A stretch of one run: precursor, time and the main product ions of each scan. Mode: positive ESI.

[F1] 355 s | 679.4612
(202.110 119) / (209.148 111) / (216.102 126) / (393.821 111) / (408.308 109) / (433.953 128) / (446.970 107) / (528.205 111) / (547.912 120) / (679.460 999)

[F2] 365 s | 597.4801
(162.057 115) / (167.021 101) / (201.094 105) / (285.179 122) / (310.233 999) / (336.977 97) / (437.190 214) / (438.196 122) / (449.031 97) / (586.353 110)

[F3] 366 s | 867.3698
(438.193 55) / (453.167 999) / (454.169 234) / (455.165 162)

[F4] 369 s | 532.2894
(118.090 52) / (119.086 117) / (282.764 57) / (303.116 59) / (308.936 54) / (417.189 50) / (437.193 999) / (438.195 568) / (439.200 171) / (439.235 50)

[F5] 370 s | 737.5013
(123.942 138) / (199.221 130) / (224.142 227) / (227.011 144) / (254.141 140) / (279.149 142) / (437.191 526) / (438.194 177) / (633.801 148) / (737.503 999)

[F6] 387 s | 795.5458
(232.102 111) / (288.111 124) / (303.254 110) / (378.981 132) / (403.047 106) / (405.326 104) / (463.187 103) / (609.138 110) / (778.860 104) / (795.541 999)

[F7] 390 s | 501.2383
(317.143 699) / (318.158 115) / (335.154 999) / (335.202 99) / (336.155 133) / (353.165 374) / (353.209 182) / (354.167 104) / (409.187 496) / (410.197 133)

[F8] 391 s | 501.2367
(302.186 166) / (317.141 657) / (335.153 999) / (336.155 144) / (337.149 177) / (353.166 422) / (354.165 212) / (409.188 512) / (410.194 163) / (411.196 128)

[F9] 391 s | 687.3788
(141.005 91) / (212.135 78) / (262.122 68) / (281.039 70) / (317.141 69) / (335.153 224) / (336.149 70) / (353.167 241) / (409.188 999) / (410.200 236)

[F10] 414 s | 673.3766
(231.076 138) / (315.101 177) / (358.190 121) / (381.260 280) / (382.261 318) / (398.085 151) / (456.009 131) / (503.241 161) / (577.496 168) / (673.379 999)

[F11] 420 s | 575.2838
(89.064 162) / (126.051 132) / (130.085 136) / (132.102 145) / (232.165 136) / (345.172 149) / (407.297 132) / (455.333 179) / (481.214 191) / (575.283 999)

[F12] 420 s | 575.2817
(168.964 163) / (318.098 178) / (352.158 161) / (399.280 148) / (455.343 224) / (481.210 358) / (487.225 161) / (498.228 146) / (561.094 140) / (575.281 999)

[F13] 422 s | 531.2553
(129.105 138) / (142.944 145) / (144.945 154) / (164.931 149) / (239.138 140) / (293.259 138) / (375.264 151) / (391.060 147) / (399.975 142) / (531.258 999)

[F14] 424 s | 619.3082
(97.099 42) / (135.001 41) / (226.075 47) / (288.796 42) / (448.543 46) / (499.349 88) / (500.367 42) / (547.126 42) / (610.747 41) / (619.308 999)

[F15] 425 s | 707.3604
(78.887 125) / (84.045 103) / (135.004 108) / (169.016 121) / (273.097 115) / (463.301 99) / (515.133 106) / (563.503 115) / (569.303 106) / (707.363 999)

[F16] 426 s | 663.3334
(103.056 55) / (128.872 61) / (242.157 60) / (366.168 63) / (543.384 84) / (544.385 79) / (573.618 53) / (580.514 56) / (661.455 134) / (663.333 999)

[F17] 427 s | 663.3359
(186.126 143) / (194.934 104) / (275.207 109) / (280.169 150) / (387.232 107) / (394.247 106) / (495.264 138) / (607.402 97) / (661.464 124) / (663.334 999)

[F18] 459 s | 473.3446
(115.038 135) / (181.084 112) / (185.062 110) / (215.997 129) / (226.152 127) / (285.979 148) / (345.231 119) / (368.248 119) / (373.113 129) / (473.343 999)

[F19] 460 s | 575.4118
(127.114 134) / (135.008 130) / (175.031 141) / (227.134 122) / (258.923 143) / (362.007 108) / (369.157 116) / (518.468 108) / (546.369 116) / (575.409 999)

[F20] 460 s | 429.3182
(81.070 80) / (94.063 92) / (163.076 96) / (190.958 84) / (193.129 88) / (223.042 76) / (313.062 78) / (336.941 79) / (427.213 185) / (429.317 999)

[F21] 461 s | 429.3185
(120.088 96) / (135.003 90) / (141.000 91) / (142.935 167) / (149.016 84) / (164.939 124) / (248.146 110) / (277.282 87) / (324.316 87) / (429.318 999)

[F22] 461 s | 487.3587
(135.005 119) / (148.990 108) / (182.116 121) / (274.110 113) / (337.942 117) / (359.139 147) / (412.129 113) / (427.200 249) / (475.053 165) / (487.359 999)

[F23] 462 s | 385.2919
(97.103 83) / (112.110 78) / (129.046 77) / (148.047 79) / (172.087 73) / (202.107 78) / (223.075 72) / (324.326 147) / (328.201 79) / (385.293 999)

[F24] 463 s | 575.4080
(284.133 107) / (304.962 123) / (312.012 114) / (339.174 107) / (394.145 116) / (438.034 116) / (462.990 114) / (480.955 116) / (516.262 135) / (575.411 999)

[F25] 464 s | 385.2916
(91.060 90) / (101.024 122) / (137.097 122) / (139.005 97) / (270.168 90) / (270.946 97) / (278.093 134) / (324.321 186) / (324.380 108) / (385.289 999)

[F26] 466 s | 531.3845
(80.949 115) / (153.124 117) / (177.073 123) / (182.948 113) / (233.120 121) / (259.016 117) / (268.303 136) / (382.834 130) / (473.330 121) / (531.388 999)

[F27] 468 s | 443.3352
(120.985 152) / (135.005 141) / (135.079 130) / (152.917 128) / (199.127 139) / (286.272 120) / (351.144 148) / (369.941 133) / (374.870 137) / (443.336 999)

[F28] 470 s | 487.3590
(149.057 88) / (247.886 81) / (257.106 94) / (277.209 91) / (393.774 94) / (395.255 103) / (407.212 93) / (452.248 89) / (464.698 84) / (487.362 999)

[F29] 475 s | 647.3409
(132.106 128) / (134.998 133) / (181.033 128) / (193.107 140) / (237.116 175) / (242.282 143) / (350.284 130) / (448.089 167) / (480.096 170) / (647.346 999)

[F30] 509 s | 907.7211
(359.041 48) / (414.980 55) / (445.366 49) / (464.904 49) / (465.354 999) / (466.357 385) / (467.290 50) / (467.360 117) / (468.368 64) / (739.157 48)

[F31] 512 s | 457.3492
(164.116 90) / (165.126 70) / (166.983 79) / (169.120 73) / (231.212 76) / (320.166 76) / (339.358 108) / (380.961 85) / (398.193 69) / (457.347 999)

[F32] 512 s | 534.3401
(90.058 145) / (151.001 139) / (161.059 128) / (222.107 124) / (310.781 122) / (408.064 143) / (422.223 128) / (423.209 250) / (478.270 124) / (534.339 999)

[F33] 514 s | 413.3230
(96.999 74) / (123.078 64) / (145.056 70) / (169.112 62) / (173.061 72) / (215.054 64) / (215.110 60) / (224.112 70) / (401.380 63) / (413.322 999)

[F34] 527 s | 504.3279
(190.123 254) / (236.127 572) / (254.135 220) / (305.171 267) / (332.181 310) / (390.188 225) / (444.306 383) / (445.313 316) / (502.309 220) / (504.327 999)

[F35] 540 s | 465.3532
(95.084 104) / (101.060 87) / (121.124 147) / (191.104 94) / (232.132 96) / (281.048 91) / (353.229 130) / (367.272 88) / (398.184 100) / (465.352 999)

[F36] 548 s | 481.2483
(120.086 167) / (146.099 167) / (160.091 150) / (176.988 123) / (184.887 240) / (189.078 131) / (235.049 138) / (255.242 159) / (425.187 215) / (481.248 999)

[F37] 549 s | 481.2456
(74.916 153) / (133.104 121) / (136.047 104) / (168.894 110) / (184.883 112) / (275.079 188) / (284.260 106) / (420.362 116) / (425.191 253) / (481.245 999)

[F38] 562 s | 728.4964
(166.095 68) / (186.123 114) / (233.177 59) / (591.538 254) / (685.435 999) / (686.437 349) / (686.545 69) / (687.443 120) / (725.428 56) / (728.506 117)

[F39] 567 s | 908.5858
(124.083 195) / (162.076 321) / (242.290 268) / (247.163 421) / (353.304 187) / (575.504 999) / (576.499 237) / (577.496 201) / (607.402 198) / (686.417 251)

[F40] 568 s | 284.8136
(146.060 244) / (147.071 274) / (148.071 123) / (160.074 153) / (175.064 651) / (186.054 999) / (187.059 250) / (188.070 172) / (189.075 123) / (199.063 123)

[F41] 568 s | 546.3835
(109.102 203) / (153.052 115) / (158.959 122) / (225.071 122) / (437.202 152) / (490.409 122) / (523.996 119) / (542.926 130) / (544.430 270) / (546.377 999)

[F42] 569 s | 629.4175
(97.100 833) / (99.079 888) / (132.992 699) / (233.184 744) / (266.140 843) / (267.143 699) / (308.148 843) / (350.310 766) / (463.301 999) / (475.286 733)

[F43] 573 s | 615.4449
(155.088 76) / (184.887 83) / (248.155 95) / (267.154 86) / (312.289 90) / (354.355 82) / (357.201 82) / (403.211 88) / (520.729 111) / (615.443 999)

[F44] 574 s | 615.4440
(232.165 155) / (312.296 140) / (328.157 136) / (373.247 146) / (391.249 146) / (403.166 138) / (438.294 163) / (573.382 144) / (613.560 153) / (615.445 999)

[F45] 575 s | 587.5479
(81.068 155) / (207.132 127) / (218.123 123) / (262.148 179) / (284.123 157) / (284.810 134) / (511.395 140) / (529.901 134) / (585.392 209) / (587.543 999)

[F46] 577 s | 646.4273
(234.150 202) / (280.152 154) / (472.273 74) / (474.285 121) / (534.299 121) / (535.299 90) / (586.406 196) / (587.415 82) / (644.409 81) / (646.426 999)

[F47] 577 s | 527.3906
(90.979 85) / (147.069 90) / (243.005 89) / (246.117 89) / (348.236 94) / (351.740 102) / (373.950 90) / (414.295 82) / (427.208 98) / (527.390 999)

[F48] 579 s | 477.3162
(127.093 152) / (153.051 231) / (171.061 148) / (172.068 152) / (284.823 130) / (292.167 146) / (311.293 512) / (365.194 134) / (366.188 138) / (477.315 999)

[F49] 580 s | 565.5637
(107.087 236) / (181.087 409) / (197.083 526) / (198.082 207) / (282.286 186) / (300.303 217) / (310.308 999) / (327.334 751) / (563.351 340) / (565.562 225)

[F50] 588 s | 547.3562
(85.098 99) / (155.150 106) / (156.938 99) / (157.083 999) / (158.087 108) / (183.093 102) / (301.138 140) / (413.266 379) / (414.263 176) / (545.405 183)

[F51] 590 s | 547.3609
(156.157 145) / (157.045 169) / (157.083 999) / (159.082 154) / (288.202 164) / (301.139 196) / (391.277 274) / (413.264 703) / (414.269 242) / (507.353 137)

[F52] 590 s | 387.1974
(59.905 100) / (99.047 125) / (121.042 86) / (149.022 999) / (283.145 96) / (299.001 82) / (341.197 106) / (384.320 75) / (385.428 75) / (387.197 96)

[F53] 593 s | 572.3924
(248.128 192) / (266.143 198) / (311.282 187) / (348.146 218) / (400.243 194) / (460.266 194) / (461.264 173) / (512.361 220) / (513.377 169) / (572.392 999)

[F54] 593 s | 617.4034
(87.046 138) / (124.077 143) / (157.121 136) / (158.120 149) / (175.133 152) / (353.359 221) / (614.568 149) / (614.931 138) / (615.432 147) / (617.402 999)

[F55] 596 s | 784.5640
(124.087 547) / (175.134 706) / (186.126 951) / (215.144 999) / (233.173 600) / (245.173 389) / (273.184 615) / (418.791 380) / (664.459 471) / (781.514 370)

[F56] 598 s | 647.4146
(71.079 197) / (216.178 200) / (263.127 222) / (264.131 203) / (281.137 239) / (321.147 197) / (470.371 189) / (587.391 339) / (645.483 372) / (647.421 999)

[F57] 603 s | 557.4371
(87.043 72) / (141.167 70) / (179.035 68) / (197.192 70) / (290.241 66) / (480.793 74) / (515.315 92) / (555.115 71) / (555.435 73) / (557.436 999)

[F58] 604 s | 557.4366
(53.914 48) / (87.048 48) / (93.076 55) / (184.894 41) / (220.021 41) / (444.901 45) / (513.326 42) / (515.299 45) / (554.367 44) / (557.436 999)

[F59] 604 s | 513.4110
(101.064 60) / (132.994 50) / (222.974 51) / (226.884 64) / (256.262 129) / (283.263 140) / (311.303 54) / (469.346 52) / (485.093 53) / (513.412 999)

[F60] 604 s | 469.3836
(75.971 112) / (145.142 128) / (149.024 126) / (176.063 112) / (199.131 116) / (275.781 136) / (283.172 116) / (284.821 128) / (466.521 130) / (469.386 999)

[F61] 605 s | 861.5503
(415.174 884) / (471.239 999) / (472.242 229) / (473.241 195) / (527.301 749) / (528.304 606) / (563.225 317) / (581.239 440) / (637.303 236) / (861.560 208)

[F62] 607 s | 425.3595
(121.062 38) / (195.095 39) / (225.884 45) / (301.138 36) / (303.156 40) / (363.287 38) / (366.028 38) / (368.416 37) / (422.897 36) / (425.359 999)

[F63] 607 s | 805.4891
(415.175 902) / (416.180 478) / (471.239 999) / (472.235 196) / (527.300 887) / (528.299 287) / (563.229 210) / (581.238 240) / (675.353 185) / (731.414 146)

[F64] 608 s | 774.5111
(118.088 135) / (157.115 120) / (195.003 121) / (206.118 127) / (295.118 144) / (663.382 175) / (714.482 203) / (772.493 238) / (772.575 127) / (774.512 999)

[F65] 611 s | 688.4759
(157.124 163) / (193.046 159) / (251.092 224) / (281.102 143) / (551.497 220) / (576.431 157) / (631.427 165) / (685.430 532) / (686.451 679) / (688.472 999)

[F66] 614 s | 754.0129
(87.046 450) / (200.120 999) / (203.127 649) / (204.131 489) / (229.145 683) / (287.188 411) / (319.214 350) / (352.172 467) / (361.856 346) / (754.010 532)

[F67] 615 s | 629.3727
(118.093 121) / (136.005 141) / (228.229 115) / (239.058 115) / (259.087 123) / (260.165 216) / (293.056 127) / (432.242 115) / (458.829 131) / (629.374 999)

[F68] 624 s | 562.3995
(281.295 260) / (282.277 625) / (299.305 248) / (307.109 273) / (310.312 999) / (327.337 332) / (363.176 692) / (364.177 522) / (559.516 893) / (560.515 519)

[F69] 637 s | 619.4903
(193.124 169) / (240.881 80) / (300.848 63) / (363.249 136) / (364.249 103) / (449.362 193) / (450.364 79) / (617.392 71) / (617.902 66) / (619.489 999)

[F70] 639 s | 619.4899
(123.058 88) / (193.120 91) / (363.252 130) / (449.357 163) / (533.316 107) / (559.518 95) / (573.355 142) / (617.401 112) / (617.471 135) / (619.488 999)

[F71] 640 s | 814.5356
(87.042 436) / (200.123 609) / (203.123 346) / (229.137 659) / (261.172 293) / (267.167 273) / (302.219 253) / (745.601 293) / (810.596 250) / (814.537 999)

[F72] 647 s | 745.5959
(165.164 63) / (186.135 71) / (195.101 163) / (258.160 64) / (331.248 65) / (417.259 66) / (489.357 107) / (551.496 88) / (552.493 64) / (745.598 999)

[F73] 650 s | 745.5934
(132.107 112) / (157.121 104) / (183.064 101) / (195.000 159) / (195.099 170) / (196.099 136) / (491.349 105) / (552.500 157) / (604.539 101) / (745.593 999)

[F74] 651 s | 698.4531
(81.070 365) / (87.042 365) / (157.120 556) / (175.129 573) / (184.898 466) / (200.120 466) / (215.142 370) / (244.169 427) / (262.950 370) / (698.449 999)

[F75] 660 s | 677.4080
(167.065 118) / (428.969 134) / (508.956 118) / (562.357 148) / (575.568 128) / (618.001 122) / (661.429 201) / (662.426 146) / (675.509 185) / (677.407 999)

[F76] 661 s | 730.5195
(193.079 169) / (237.071 203) / (239.094 225) / (294.135 308) / (312.144 198) / (477.322 203) / (727.460 241) / (727.972 286) / (728.502 653) / (730.520 999)

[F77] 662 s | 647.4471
(190.122 128) / (193.050 108) / (211.065 201) / (229.069 290) / (318.175 109) / (475.303 207) / (535.318 175) / (587.427 227) / (645.484 117) / (647.448 999)

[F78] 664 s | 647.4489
(149.059 258) / (193.048 205) / (211.057 324) / (229.067 372) / (286.143 472) / (304.151 271) / (322.175 199) / (378.224 222) / (587.435 380) / (647.445 999)

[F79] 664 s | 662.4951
(131.069 88) / (211.204 104) / (342.721 89) / (523.465 135) / (524.475 133) / (536.190 91) / (550.372 149) / (551.353 129) / (568.760 88) / (662.498 999)

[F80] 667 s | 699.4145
(158.967 53) / (255.146 46) / (509.330 59) / (516.845 50) / (551.320 54) / (578.518 55) / (609.173 48) / (697.443 58) / (697.567 57) / (699.415 999)

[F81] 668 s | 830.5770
(87.042 153) / (288.949 132) / (301.084 110) / (334.168 184) / (353.208 143) / (355.069 205) / (715.536 120) / (770.561 145) / (828.544 122) / (830.577 999)

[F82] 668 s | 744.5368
(117.092 80) / (134.996 82) / (206.892 93) / (290.143 80) / (336.924 113) / (489.349 119) / (633.418 91) / (703.405 95) / (742.519 389) / (744.538 999)

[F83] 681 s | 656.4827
(226.082 229) / (264.125 232) / (354.968 203) / (432.235 386) / (477.316 252) / (544.356 756) / (545.363 226) / (546.373 329) / (598.809 220) / (656.482 999)

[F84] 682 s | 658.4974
(207.066 69) / (225.073 122) / (432.234 94) / (434.259 65) / (544.354 290) / (545.361 114) / (546.370 259) / (547.375 97) / (656.482 887) / (658.499 999)

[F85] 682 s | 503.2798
(86.095 135) / (101.062 150) / (105.070 150) / (162.997 150) / (184.893 209) / (210.060 200) / (217.193 148) / (378.152 153) / (457.300 168) / (503.280 999)

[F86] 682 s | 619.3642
(216.919 151) / (312.991 134) / (324.895 130) / (573.352 157) / (574.379 159) / (594.777 143) / (605.359 149) / (616.575 136) / (617.544 236) / (619.365 999)

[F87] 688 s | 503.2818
(175.036 110) / (176.064 228) / (184.888 188) / (235.118 136) / (236.070 132) / (264.897 118) / (286.224 150) / (343.169 119) / (457.278 186) / (503.281 999)

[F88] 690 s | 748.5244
(216.921 172) / (226.949 213) / (312.218 152) / (688.509 451) / (689.517 268) / (702.397 314) / (709.373 183) / (710.386 305) / (745.591 344) / (748.532 999)

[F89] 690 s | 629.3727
(90.974 91) / (158.966 62) / (173.137 73) / (283.269 63) / (295.101 64) / (368.947 60) / (515.313 69) / (562.249 60) / (611.741 65) / (629.372 999)

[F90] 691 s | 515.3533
(71.002 110) / (175.950 140) / (176.065 219) / (257.112 125) / (283.260 350) / (284.267 275) / (470.208 122) / (473.373 109) / (512.503 159) / (515.353 999)

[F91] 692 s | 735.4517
(135.001 170) / (167.084 167) / (226.951 235) / (286.173 164) / (366.885 172) / (482.802 192) / (491.005 187) / (495.262 245) / (575.426 202) / (735.456 999)

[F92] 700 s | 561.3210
(137.129 121) / (211.139 115) / (282.273 207) / (310.313 109) / (399.238 149) / (449.819 111) / (511.362 111) / (559.377 705) / (559.517 260) / (561.322 999)

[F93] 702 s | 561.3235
(281.289 107) / (282.268 130) / (457.342 105) / (515.326 164) / (522.839 107) / (524.818 103) / (559.377 540) / (559.502 175) / (559.568 152) / (561.318 999)

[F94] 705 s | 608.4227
(87.041 102) / (200.120 107) / (250.822 108) / (262.168 103) / (294.968 97) / (327.342 103) / (328.338 188) / (452.782 97) / (606.594 92) / (608.418 999)

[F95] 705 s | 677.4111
(189.071 158) / (238.184 148) / (302.220 135) / (495.261 140) / (501.728 130) / (613.534 156) / (631.400 138) / (674.520 164) / (675.476 239) / (677.407 999)

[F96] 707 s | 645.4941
(144.931 93) / (177.087 92) / (272.017 86) / (392.985 86) / (449.381 112) / (547.474 106) / (608.418 999) / (608.577 89) / (609.418 87) / (645.488 150)

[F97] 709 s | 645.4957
(128.946 78) / (177.088 116) / (211.093 73) / (371.152 86) / (605.031 71) / (608.134 73) / (608.415 999) / (643.377 83) / (643.435 69) / (643.542 72)

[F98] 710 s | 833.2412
(225.045 251) / (239.101 269) / (281.050 196) / (299.064 373) / (355.070 999) / (356.068 359) / (357.065 292) / (415.039 315) / (416.043 193) / (503.108 189)

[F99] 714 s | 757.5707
(87.042 101) / (90.977 174) / (226.962 104) / (355.062 133) / (483.567 114) / (515.384 122) / (539.339 96) / (645.445 146) / (671.570 108) / (757.567 999)

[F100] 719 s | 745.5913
(195.012 134) / (195.100 190) / (446.281 134) / (489.356 166) / (490.354 168) / (496.982 138) / (558.244 136) / (660.466 142) / (741.525 152) / (745.595 999)

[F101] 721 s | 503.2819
(176.065 205) / (182.908 150) / (183.064 155) / (190.919 153) / (363.158 160) / (457.281 283) / (458.278 292) / (459.314 155) / (501.369 153) / (503.286 999)

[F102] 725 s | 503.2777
(162.053 105) / (244.991 96) / (252.873 117) / (399.231 129) / (457.357 99) / (458.273 120) / (501.289 102) / (501.319 166) / (501.376 116) / (503.277 999)

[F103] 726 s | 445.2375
(163.064 117) / (176.065 131) / (184.899 142) / (240.966 135) / (341.181 123) / (399.231 382) / (400.232 125) / (443.286 113) / (443.329 131) / (445.239 999)

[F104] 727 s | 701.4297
(207.101 162) / (226.949 251) / (310.979 213) / (409.273 178) / (519.366 202) / (645.373 216) / (690.118 188) / (698.445 166) / (699.445 162) / (701.423 999)

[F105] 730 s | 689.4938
(134.999 129) / (176.071 123) / (217.127 120) / (239.056 111) / (498.309 123) / (577.378 200) / (622.077 114) / (685.434 159) / (686.431 315) / (689.499 999)

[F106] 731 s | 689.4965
(107.963 89) / (159.150 92) / (175.042 128) / (216.922 123) / (226.948 89) / (577.367 395) / (578.368 172) / (685.676 90) / (686.430 131) / (689.495 999)

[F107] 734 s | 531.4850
(90.976 127) / (90.992 98) / (158.021 117) / (158.965 170) / (202.000 109) / (203.047 101) / (226.946 100) / (302.828 119) / (328.988 98) / (531.486 999)

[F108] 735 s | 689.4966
(158.959 109) / (226.950 193) / (465.249 120) / (520.586 118) / (577.372 319) / (579.378 127) / (686.441 132) / (686.510 189) / (687.451 142) / (689.500 999)

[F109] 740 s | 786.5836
(81.070 93) / (158.964 143) / (226.953 153) / (240.135 89) / (242.928 115) / (279.089 114) / (481.037 96) / (563.352 105) / (580.993 93) / (786.586 999)

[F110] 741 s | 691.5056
(216.921 49) / (226.950 89) / (237.070 37) / (252.962 37) / (282.329 37) / (535.296 38) / (577.372 78) / (579.385 56) / (689.494 300) / (691.507 999)

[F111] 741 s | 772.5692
(162.049 784) / (200.955 986) / (226.950 974) / (276.874 784) / (335.220 847) / (391.278 936) / (454.871 822) / (458.401 822) / (515.368 784) / (532.993 999)

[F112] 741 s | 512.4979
(90.974 198) / (158.963 164) / (169.002 164) / (216.917 181) / (226.223 186) / (256.262 999) / (283.263 576) / (373.227 186) / (504.533 175) / (512.497 250)

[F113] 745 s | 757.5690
(188.011 127) / (218.918 112) / (226.955 167) / (250.254 118) / (280.026 121) / (358.242 111) / (362.934 111) / (444.930 120) / (505.111 154) / (757.567 999)

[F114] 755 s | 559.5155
(80.948 139) / (90.975 145) / (157.082 135) / (175.031 217) / (184.888 147) / (205.074 130) / (216.922 229) / (226.947 349) / (469.320 168) / (559.517 999)

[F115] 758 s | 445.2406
(90.976 154) / (158.966 199) / (175.057 137) / (176.062 165) / (258.958 165) / (309.985 143) / (341.197 232) / (399.237 440) / (443.316 195) / (445.240 999)

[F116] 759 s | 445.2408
(148.941 141) / (175.034 160) / (176.069 145) / (177.062 126) / (302.959 136) / (341.193 254) / (399.234 345) / (399.300 175) / (443.330 145) / (445.242 999)

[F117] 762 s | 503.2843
(162.052 300) / (176.065 148) / (184.889 185) / (200.064 148) / (216.922 142) / (301.067 164) / (399.241 142) / (457.278 304) / (499.957 150) / (503.282 999)

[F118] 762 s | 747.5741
(87.044 152) / (90.975 159) / (103.077 154) / (226.951 154) / (276.946 157) / (298.279 152) / (410.772 148) / (444.060 183) / (745.558 514) / (747.578 999)

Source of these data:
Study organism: Homo sapiens
Instrument: maXis
Preparation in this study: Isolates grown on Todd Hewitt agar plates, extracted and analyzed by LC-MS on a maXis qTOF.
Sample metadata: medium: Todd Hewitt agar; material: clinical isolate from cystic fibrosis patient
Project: CF Strains Todd Hewitt Agar
Accession: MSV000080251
